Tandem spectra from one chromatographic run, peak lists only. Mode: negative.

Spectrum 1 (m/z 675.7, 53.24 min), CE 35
(229.0; 4)
(352.2; 14)
(361.2; 12)
(398.8; 6)
(498.7; 18)
(513.0; 7)
(534.4; 18)
(536.2; 11)
(548.8; 7)
(578.9; 5)
(599.5; 28)
(629.0; 11)
(630.0; 100)
(631.0; 7)
(643.3; 25)
(646.8; 22)
(652.4; 10)
(655.7; 23)
(657.3; 53)
(666.6; 18)

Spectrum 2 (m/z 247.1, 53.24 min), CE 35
(203.0; 3)
(211.1; 4)
(229.1; 100)
(231.2; 3)

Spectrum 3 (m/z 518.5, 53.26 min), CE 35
(220.9; 6)
(226.8; 7)
(297.4; 9)
(301.1; 9)
(332.2; 15)
(360.8; 54)
(380.4; 16)
(419.0; 28)
(434.1; 32)
(445.9; 11)
(449.7; 9)
(455.0; 16)
(456.5; 57)
(457.1; 26)
(461.0; 9)
(463.1; 16)
(472.4; 100)
(473.4; 39)
(474.2; 25)
(478.1; 11)
(480.0; 13)
(482.0; 94)
(495.1; 81)
(500.0; 56)
(501.0; 30)
(508.8; 40)
(509.5; 14)
(518.3; 14)

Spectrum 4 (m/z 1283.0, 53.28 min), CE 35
(1221.8; 100)

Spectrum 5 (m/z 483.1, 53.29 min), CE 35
(263.9; 9)
(298.8; 42)
(326.9; 9)
(339.4; 16)
(347.0; 13)
(369.1; 21)
(374.9; 17)
(382.5; 15)
(386.0; 15)
(387.1; 75)
(389.7; 9)
(392.9; 29)
(398.5; 15)
(403.5; 18)
(405.6; 13)
(411.5; 13)
(415.2; 11)
(437.1; 44)
(439.1; 39)
(439.9; 12)
(443.4; 16)
(447.2; 21)
(452.1; 16)
(455.1; 15)
(456.1; 9)
(464.9; 100)
(466.0; 43)
(474.1; 88)

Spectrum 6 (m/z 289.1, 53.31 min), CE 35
(227.1; 4)
(231.1; 2)
(253.2; 22)
(271.2; 100)

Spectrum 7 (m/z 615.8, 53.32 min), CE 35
(402.6; 33)
(419.5; 12)
(423.3; 7)
(431.2; 25)
(503.8; 10)
(519.4; 19)
(527.8; 16)
(551.3; 6)
(557.6; 8)
(562.1; 19)
(569.4; 55)
(570.2; 21)
(572.9; 7)
(575.7; 24)
(577.5; 44)
(579.3; 21)
(583.2; 12)
(584.0; 7)
(592.6; 6)
(597.2; 100)
(598.3; 51)
(606.2; 42)

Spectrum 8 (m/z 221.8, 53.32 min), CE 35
(96.0; 16)
(111.0; 7)
(137.1; 6)
(139.0; 9)
(149.2; 4)
(160.8; 4)
(165.2; 8)
(174.8; 34)
(177.1; 40)
(178.0; 5)
(180.1; 5)
(193.7; 6)
(203.7; 100)
(204.7; 16)
(222.1; 14)

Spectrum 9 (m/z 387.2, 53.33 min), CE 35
(181.5; 2)
(211.0; 2)
(253.5; 2)
(269.0; 3)
(283.3; 3)
(285.3; 6)
(286.9; 8)
(291.1; 9)
(293.1; 2)
(295.4; 2)
(307.2; 8)
(315.4; 8)
(327.3; 6)
(341.2; 62)
(342.8; 4)
(344.5; 10)
(350.5; 3)
(351.4; 20)
(352.2; 8)
(353.2; 4)
(356.9; 3)
(358.0; 9)
(359.4; 6)
(367.2; 2)
(369.3; 100)
(371.1; 7)
(371.7; 4)
(378.5; 9)

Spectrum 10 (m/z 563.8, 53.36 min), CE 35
(201.7; 12)
(219.6; 9)
(280.1; 13)
(314.1; 17)
(327.3; 23)
(363.1; 19)
(384.1; 11)
(389.5; 19)
(394.2; 15)
(422.1; 21)
(431.4; 16)
(448.1; 18)
(469.2; 14)
(479.2; 18)
(490.3; 32)
(497.1; 27)
(505.2; 25)
(517.2; 100)
(518.3; 32)
(520.3; 14)
(534.9; 39)
(540.9; 15)
(542.6; 18)
(545.3; 77)
(546.3; 19)
(549.3; 20)
(554.9; 30)
(564.0; 11)

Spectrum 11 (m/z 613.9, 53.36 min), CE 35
(257.2; 5)
(371.9; 9)
(386.2; 5)
(395.2; 6)
(402.1; 6)
(420.5; 14)
(491.3; 2)
(500.3; 7)
(517.3; 21)
(519.6; 9)
(524.0; 11)
(528.8; 18)
(549.2; 4)
(555.9; 18)
(566.9; 22)
(567.8; 46)
(577.7; 12)
(584.5; 6)
(585.4; 4)
(592.0; 14)
(595.4; 100)
(596.2; 22)
(597.0; 11)
(604.0; 4)
(605.1; 10)
(614.0; 12)

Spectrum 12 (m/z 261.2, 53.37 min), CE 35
(215.0; 7)
(217.1; 6)
(243.2; 100)
(245.2; 3)

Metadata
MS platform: LTQ-FT (Thermo Fisher Scientific)
This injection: blank injection
Title: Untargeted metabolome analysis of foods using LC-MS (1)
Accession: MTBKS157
